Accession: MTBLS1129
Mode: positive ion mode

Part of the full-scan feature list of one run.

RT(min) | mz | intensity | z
1.94 | 385.716 | 3.4e3 | 2
1.95 | 285.169 | 8.0e3 | -
1.95 | 483.276 | 8.0e3 | 2
1.95 | 440.967 | 6.0e3 | 2
1.95 | 441.217 | 5.8e3 | 2
1.95 | 467.059 | 5.3e3 | -
1.95 | 581.096 | 5.3e3 | 2
1.95 | 308.685 | 5.2e3 | 2
1.96 | 401.213 | 1.1e4 | 1
1.96 | 459.599 | 6.8e3 | -
1.96 | 587.619 | 6.6e3 | 3
1.96 | 448.086 | 4.4e3 | -
1.96 | 478.575 | 3.9e3 | -
1.96 | 499.115 | 6.5e3 | -
1.96 | 480.257 | 5.7e3 | -
1.96 | 587.269 | 4.9e3 | -
1.96 | 412.246 | 4.2e3 | 2
1.96 | 381.721 | 3.4e3 | 2
1.97 | 350.219 | 8.9e3 | -
1.97 | 262.083 | 7.4e3 | -
1.97 | 447.551 | 5.3e3 | -
1.97 | 751.383 | 4.8e3 | 1
1.97 | 856.141 | 4.7e3 | 1
1.97 | 641.362 | 4.5e3 | 1
1.97 | 451.602 | 4.3e3 | -
1.97 | 342.165 | 1.8e4 | -
1.97 | 526.182 | 8.0e3 | 1
1.97 | 346.964 | 6.9e3 | -
1.97 | 347.215 | 5.5e3 | -
1.97 | 488.458 | 5.1e3 | -
1.97 | 282.569 | 4.7e3 | 3
1.97 | 612.075 | 4.5e3 | -
1.97 | 254.588 | 4.0e3 | -
1.97 | 462.282 | 3.5e3 | 3
1.97 | 335.516 | 3.3e3 | -
1.97 | 315.546 | 3.2e3 | -
1.97 | 176.065 | 3.2e3 | -
1.98 | 306.543 | 8.1e3 | 2
1.98 | 151.062 | 6.3e3 | -
1.98 | 255.605 | 4.3e3 | -
1.98 | 359.195 | 3.5e3 | -
1.98 | 328.695 | 1.7e4 | 2
1.98 | 321.060 | 4.8e3 | -
1.98 | 376.170 | 3.7e3 | -
1.98 | 481.200 | 3.2e3 | -
1.99 | 509.218 | 2.4e4 | 2
1.99 | 487.238 | 1.8e4 | 2
1.99 | 265.080 | 1.8e4 | -
1.99 | 498.230 | 1.2e4 | 2
1.99 | 282.119 | 1.1e4 | -
1.99 | 523.225 | 8.1e3 | 2
1.99 | 408.221 | 7.9e3 | 2
1.99 | 506.214 | 6.4e3 | -
1.99 | 350.703 | 6.1e3 | -
1.99 | 371.539 | 4.6e3 | 3
1.99 | 589.778 | 4.3e3 | 2
1.99 | 430.205 | 3.4e3 | -
1.99 | 443.724 | 3.4e3 | -
1.99 | 378.132 | 3.3e3 | -
1.99 | 368.723 | 3.2e3 | 2
1.99 | 266.160 | 5.1e3 | -
1.99 | 337.813 | 4.2e3 | -
1.99 | 520.215 | 3.8e3 | 2
1.99 | 538.222 | 3.4e3 | -
2.00 | 237.087 | 9.3e3 | -
2.00 | 370.205 | 5.7e3 | -
2.00 | 430.738 | 4.6e3 | -
2.00 | 288.590 | 3.2e3 | -
2.00 | 354.129 | 3.2e3 | -
2.00 | 195.962 | 3.2e3 | -
2.00 | 294.142 | 3.9e3 | -
2.01 | 600.346 | 1.8e4 | 1
2.01 | 187.056 | 7.7e3 | -
2.01 | 601.767 | 6.4e3 | 2
2.01 | 377.522 | 5.3e3 | 3
2.01 | 565.777 | 4.1e3 | 2
2.01 | 622.324 | 4.0e3 | -
2.01 | 612.756 | 3.9e3 | 2
2.01 | 526.599 | 3.9e3 | -
2.01 | 398.209 | 3.8e3 | -
2.01 | 546.804 | 1.6e4 | 1
2.01 | 529.310 | 4.0e3 | -
2.02 | 188.921 | 1.0e4 | -
2.02 | 141.001 | 9.5e3 | -
2.02 | 231.911 | 8.2e3 | -
2.02 | 88.023 | 8.0e3 | -
2.02 | 280.098 | 7.3e3 | -
2.02 | 77.039 | 6.6e3 | -
2.02 | 382.074 | 5.9e3 | -
2.02 | 100.112 | 5.7e3 | -
2.02 | 221.090 | 3.4e3 | -
2.02 | 381.701 | 1.6e4 | 1
2.02 | 255.945 | 1.3e4 | -
2.02 | 374.878 | 5.7e3 | -
2.02 | 375.219 | 3.8e3 | -
2.02 | 162.007 | 3.8e3 | -
2.02 | 368.146 | 3.7e3 | -
2.02 | 298.041 | 3.5e3 | -
2.03 | 203.034 | 9.1e3 | -
2.03 | 236.073 | 5.2e3 | -
2.03 | 291.070 | 3.7e3 | -
2.04 | 427.225 | 2.3e4 | 2
2.04 | 370.730 | 1.2e4 | 2
2.04 | 389.241 | 5.8e3 | -
2.04 | 326.146 | 5.6e3 | -
2.04 | 537.277 | 5.1e3 | -
2.04 | 394.218 | 4.9e3 | 2
2.04 | 470.702 | 4.2e3 | -
2.04 | 79.018 | 8.0e3 | -
2.04 | 290.945 | 7.6e3 | -
2.04 | 407.686 | 6.2e3 | -
2.04 | 186.118 | 3.6e3 | -
2.05 | 337.196 | 6.0e3 | 2
2.05 | 220.023 | 5.9e3 | -
2.05 | 239.969 | 4.9e3 | -
2.05 | 165.046 | 3.8e3 | -
2.05 | 258.130 | 3.3e3 | -
2.05 | 467.255 | 3.3e3 | -
2.05 | 231.026 | 6.5e3 | -
2.05 | 316.180 | 3.4e3 | 2
2.06 | 137.046 | 2.5e4 | -
2.06 | 255.598 | 7.6e3 | -
2.06 | 201.123 | 6.8e3 | -
2.06 | 438.740 | 5.9e3 | -
2.06 | 251.078 | 4.6e3 | -
2.06 | 411.195 | 4.4e3 | 2
2.06 | 400.206 | 5.3e3 | 2
2.06 | 311.123 | 3.7e3 | -
2.07 | 185.022 | 1.1e4 | -
2.07 | 276.181 | 5.5e3 | 1
2.07 | 572.518 | 5.2e3 | 2
2.07 | 295.130 | 2.3e4 | 1
2.07 | 358.696 | 7.9e3 | 2
2.07 | 572.768 | 5.9e3 | 2
2.07 | 202.013 | 5.3e3 | -
2.07 | 386.556 | 4.3e3 | 3
2.08 | 395.904 | 1.1e4 | 3
2.08 | 593.353 | 3.3e3 | 2
2.08 | 360.201 | 1.3e4 | 3
2.08 | 236.070 | 4.6e3 | -
2.08 | 513.095 | 4.0e3 | -
2.08 | 635.322 | 3.8e3 | -
2.08 | 539.797 | 3.6e3 | 2
2.09 | 273.955 | 1.6e4 | -
2.09 | 318.166 | 8.2e3 | 2
2.09 | 469.724 | 7.9e3 | 2
2.09 | 417.712 | 4.3e3 | 2
2.09 | 184.003 | 5.5e3 | -
2.09 | 417.241 | 4.6e3 | -
2.09 | 480.715 | 3.9e3 | -
2.10 | 302.196 | 4.3e3 | -
2.10 | 403.716 | 3.2e3 | 2
2.10 | 221.656 | 1.3e4 | 2
2.10 | 343.233 | 5.4e3 | -
2.10 | 422.234 | 3.6e3 | -
2.10 | 439.183 | 3.6e3 | -
2.10 | 433.226 | 3.3e3 | 2
2.11 | 383.026 | 4.8e3 | -
2.11 | 409.210 | 4.0e3 | -
2.11 | 202.107 | 1.2e4 | -
2.11 | 299.091 | 9.9e3 | -
2.11 | 317.101 | 9.4e3 | -
2.11 | 276.075 | 9.2e3 | 1
2.11 | 138.542 | 6.8e3 | -
2.11 | 348.171 | 5.3e3 | -
2.11 | 195.121 | 5.0e3 | -
2.11 | 279.670 | 4.6e3 | -
2.11 | 388.023 | 4.4e3 | -
2.11 | 477.176 | 3.6e3 | -
2.11 | 301.125 | 3.3e3 | -
2.12 | 150.052 | 8.0e3 | -
2.12 | 129.536 | 6.9e3 | -
2.12 | 449.207 | 7.0e3 | -
2.13 | 429.274 | 3.8e3 | 2
2.13 | 334.112 | 1.3e4 | 1
2.13 | 180.087 | 5.7e3 | -
2.13 | 189.121 | 3.2e3 | -
2.15 | 252.074 | 2.1e4 | -
2.15 | 425.679 | 4.7e3 | 2
2.15 | 578.304 | 4.6e3 | -
2.15 | 300.689 | 4.3e3 | 2
2.15 | 269.113 | 4.7e3 | -
2.15 | 406.201 | 4.5e3 | -
2.15 | 456.243 | 4.0e3 | -
2.15 | 442.228 | 3.7e3 | -
2.15 | 132.102 | 3.5e3 | -
2.16 | 450.263 | 1.5e4 | 2
2.16 | 201.123 | 1.5e4 | -
2.16 | 229.118 | 1.0e4 | -
2.16 | 248.133 | 8.2e3 | -
2.16 | 461.255 | 6.2e3 | 2
2.16 | 533.257 | 4.8e3 | 1
2.16 | 495.059 | 4.6e3 | -
2.16 | 212.093 | 4.0e3 | -
2.16 | 344.113 | 3.4e3 | -
2.16 | 494.856 | 3.4e3 | -
2.16 | 223.105 | 3.8e3 | -
2.17 | 423.225 | 6.4e3 | -
2.17 | 635.803 | 6.4e3 | 2
2.17 | 169.045 | 5.8e3 | -
2.17 | 416.287 | 5.3e3 | -
2.17 | 218.151 | 4.7e3 | -
2.17 | 260.199 | 3.6e3 | -
2.17 | 257.975 | 8.7e3 | -
2.17 | 431.533 | 6.2e3 | 3
2.17 | 70.012 | 5.6e3 | -
2.17 | 272.936 | 5.5e3 | -
2.17 | 624.810 | 4.1e3 | 2
2.17 | 177.956 | 3.5e3 | -
2.18 | 326.170 | 5.1e3 | -
2.18 | 390.206 | 5.0e3 | 3
2.18 | 624.816 | 4.3e3 | 2
2.18 | 705.388 | 3.4e3 | 2
2.18 | 329.200 | 5.3e3 | 2
2.18 | 406.233 | 3.6e3 | -
2.19 | 302.415 | 6.6e3 | -
2.19 | 349.145 | 6.1e3 | 2
2.19 | 118.122 | 5.2e3 | -
2.19 | 490.785 | 5.0e3 | 2
2.19 | 220.023 | 4.9e3 | -
2.19 | 306.916 | 4.7e3 | -
2.19 | 489.271 | 3.7e3 | 2
2.19 | 307.166 | 3.7e3 | -
2.19 | 612.819 | 1.3e4 | 2
2.19 | 421.530 | 7.0e3 | 3
2.19 | 302.664 | 4.3e3 | -
2.19 | 631.793 | 3.4e3 | 2
2.19 | 659.335 | 3.4e3 | 1
2.20 | 207.111 | 6.3e3 | -
2.20 | 361.170 | 4.0e3 | -
2.20 | 389.239 | 9.8e3 | -
2.20 | 201.043 | 6.2e3 | -
2.20 | 378.215 | 4.4e3 | -
2.21 | 202.013 | 5.5e3 | -
2.21 | 374.197 | 3.7e3 | -
2.21 | 384.721 | 3.5e3 | -
2.21 | 433.559 | 3.2e3 | -
2.21 | 543.277 | 1.1e4 | 1
2.21 | 432.703 | 8.0e3 | 2
2.21 | 291.115 | 4.3e3 | -
2.22 | 403.559 | 6.4e3 | 3
2.22 | 516.761 | 3.6e3 | -
2.22 | 334.159 | 1.7e4 | 1
2.22 | 482.757 | 1.6e4 | 2
2.22 | 139.018 | 1.2e4 | -
2.22 | 446.259 | 8.6e3 | -
2.22 | 316.142 | 7.1e3 | 2
2.23 | 372.706 | 4.4e3 | -
2.23 | 228.100 | 4.1e3 | -
2.23 | 538.239 | 3.6e3 | 2
2.23 | 594.332 | 3.2e3 | -
2.23 | 517.261 | 6.7e3 | -
2.23 | 384.183 | 6.7e3 | 2
2.23 | 302.687 | 5.3e3 | -
2.23 | 729.412 | 5.3e3 | -
2.23 | 472.755 | 4.0e3 | -
2.23 | 630.355 | 3.6e3 | -
2.24 | 394.718 | 3.9e3 | -
2.24 | 160.987 | 1.3e4 | -
2.24 | 402.189 | 4.5e3 | 2
2.24 | 485.358 | 3.5e3 | -
2.25 | 420.257 | 6.2e3 | -
2.25 | 578.304 | 4.7e3 | -
2.26 | 257.979 | 9.0e3 | -
2.26 | 521.284 | 6.4e3 | 1
2.26 | 274.965 | 3.9e3 | -
2.26 | 305.106 | 3.2e3 | -
2.26 | 296.156 | 3.2e3 | -
2.26 | 424.697 | 3.2e3 | 2
2.26 | 391.227 | 2.5e4 | 3
2.26 | 586.341 | 6.7e3 | 2
2.26 | 521.280 | 6.1e3 | 1
2.26 | 550.600 | 3.4e3 | 3
2.26 | 532.287 | 3.4e3 | -
2.26 | 480.259 | 3.2e3 | -
2.27 | 142.976 | 1.4e4 | -
2.27 | 270.195 | 5.7e3 | -
2.27 | 515.742 | 4.0e3 | -
2.27 | 229.155 | 1.8e4 | -
2.27 | 449.728 | 5.1e3 | -
2.27 | 460.721 | 4.2e3 | 2
2.27 | 428.259 | 4.0e3 | -
2.28 | 545.287 | 6.6e3 | 1
2.28 | 318.173 | 4.3e3 | 3
2.28 | 476.756 | 7.5e3 | 1
2.28 | 463.234 | 5.2e3 | 3
2.28 | 454.741 | 5.1e3 | 2
2.28 | 383.560 | 4.7e3 | 3
2.28 | 236.992 | 3.3e3 | -
2.28 | 308.207 | 3.3e3 | 3
2.29 | 475.753 | 5.1e3 | 2
2.29 | 529.288 | 5.0e3 | 3
2.29 | 500.923 | 5.0e3 | 3
2.29 | 366.189 | 4.6e3 | 3
2.29 | 424.253 | 4.1e3 | 3
2.29 | 579.276 | 3.3e3 | -
2.29 | 340.683 | 8.9e3 | 2
2.29 | 503.620 | 6.8e3 | 3
2.29 | 659.327 | 5.4e3 | 1
2.29 | 424.249 | 4.2e3 | 3
2.29 | 491.258 | 4.0e3 | 2
2.29 | 560.771 | 3.8e3 | -
2.29 | 321.840 | 3.3e3 | 3
2.30 | 136.062 | 2.1e4 | 1
2.30 | 239.149 | 2.1e4 | -
2.30 | 262.133 | 1.5e4 | -
2.30 | 636.296 | 1.2e4 | 2
2.30 | 320.078 | 9.9e3 | -
2.30 | 647.286 | 7.4e3 | 2
2.30 | 239.969 | 6.1e3 | -
2.30 | 377.968 | 4.3e3 | -
2.30 | 201.111 | 3.9e3 | -
2.30 | 392.956 | 3.7e3 | -
2.30 | 378.217 | 3.3e3 | -
2.30 | 561.814 | 1.3e4 | -
2.30 | 561.567 | 1.1e4 | 2
2.30 | 588.817 | 9.9e3 | -
2.30 | 543.809 | 7.7e3 | 2
2.30 | 588.569 | 6.8e3 | 2
2.30 | 272.933 | 5.8e3 | -
2.30 | 392.705 | 5.3e3 | 2
2.30 | 724.740 | 5.3e3 | 3
2.30 | 784.417 | 3.8e3 | 3
2.30 | 605.029 | 3.2e3 | 3
2.31 | 262.136 | 1.2e4 | -
2.31 | 544.059 | 1.0e4 | -
2.31 | 477.257 | 9.2e3 | 3
2.31 | 571.056 | 7.9e3 | 2
2.31 | 571.306 | 7.7e3 | 2
2.31 | 330.201 | 6.4e3 | 1
2.31 | 494.009 | 5.8e3 | 2
2.31 | 748.411 | 4.6e3 | 3
2.31 | 570.807 | 4.5e3 | 1
2.31 | 562.326 | 3.7e3 | -
2.31 | 376.187 | 3.7e3 | -
2.31 | 760.739 | 3.4e3 | 3
2.31 | 207.071 | 3.2e3 | -
2.31 | 375.188 | 2.1e4 | -
2.31 | 569.069 | 1.5e4 | 2
2.31 | 494.260 | 6.9e3 | -
2.31 | 569.821 | 5.9e3 | -
2.31 | 578.806 | 4.8e3 | -
2.31 | 615.031 | 4.0e3 | 3
2.31 | 578.555 | 3.4e3 | 2
2.31 | 524.956 | 3.2e3 | -
2.32 | 569.318 | 1.8e4 | -
2.32 | 551.559 | 8.8e3 | -
2.32 | 758.421 | 7.3e3 | 3
2.32 | 551.307 | 7.1e3 | 2
2.32 | 734.739 | 5.1e3 | 3
2.32 | 557.753 | 4.7e3 | -
2.32 | 506.251 | 4.4e3 | 3
2.32 | 393.970 | 3.5e3 | -
2.32 | 568.742 | 3.4e3 | -
2.32 | 275.111 | 1.9e4 | -
2.32 | 589.298 | 7.5e3 | 2
2.32 | 334.138 | 3.4e3 | -
2.32 | 463.741 | 3.2e3 | -
2.33 | 346.220 | 1.6e4 | 1
2.33 | 348.175 | 1.6e4 | 1
2.33 | 434.572 | 5.8e3 | 3
2.33 | 217.080 | 3.5e3 | -
2.33 | 284.071 | 1.0e4 | -
2.33 | 276.181 | 5.5e3 | -
2.33 | 412.209 | 4.6e3 | -
2.33 | 193.521 | 4.5e3 | -
2.33 | 584.207 | 3.7e3 | -
2.33 | 302.193 | 3.2e3 | -
2.34 | 142.065 | 2.3e4 | -
2.34 | 447.132 | 2.2e4 | -
2.34 | 130.065 | 2.2e4 | 1
2.34 | 306.038 | 1.5e4 | 1
2.34 | 373.001 | 1.1e4 | -
2.34 | 302.082 | 1.0e4 | 1
2.34 | 548.938 | 8.9e3 | -
2.34 | 273.071 | 6.8e3 | -
2.34 | 498.068 | 6.7e3 | -
2.34 | 622.826 | 5.3e3 | -
2.34 | 341.016 | 5.3e3 | -
2.34 | 411.954 | 5.2e3 | -
2.34 | 290.056 | 5.1e3 | -
2.34 | 91.055 | 5.0e3 | -
2.34 | 329.196 | 4.6e3 | -
2.34 | 442.993 | 4.2e3 | -
2.34 | 311.033 | 4.2e3 | -
2.34 | 391.013 | 4.0e3 | -
2.34 | 249.062 | 3.7e3 | -
2.34 | 345.087 | 3.5e3 | -
2.34 | 531.084 | 3.4e3 | -
2.34 | 631.815 | 3.4e3 | 2
2.34 | 549.604 | 3.3e3 | -
2.34 | 622.326 | 1.5e4 | -
2.34 | 622.074 | 1.0e4 | 2
2.34 | 160.077 | 9.1e3 | -
2.34 | 365.183 | 8.3e3 | 2
2.34 | 498.063 | 7.8e3 | -
2.34 | 389.202 | 7.8e3 | 1
2.34 | 497.865 | 5.4e3 | -
2.34 | 796.295 | 5.3e3 | 1
2.34 | 498.266 | 4.8e3 | -
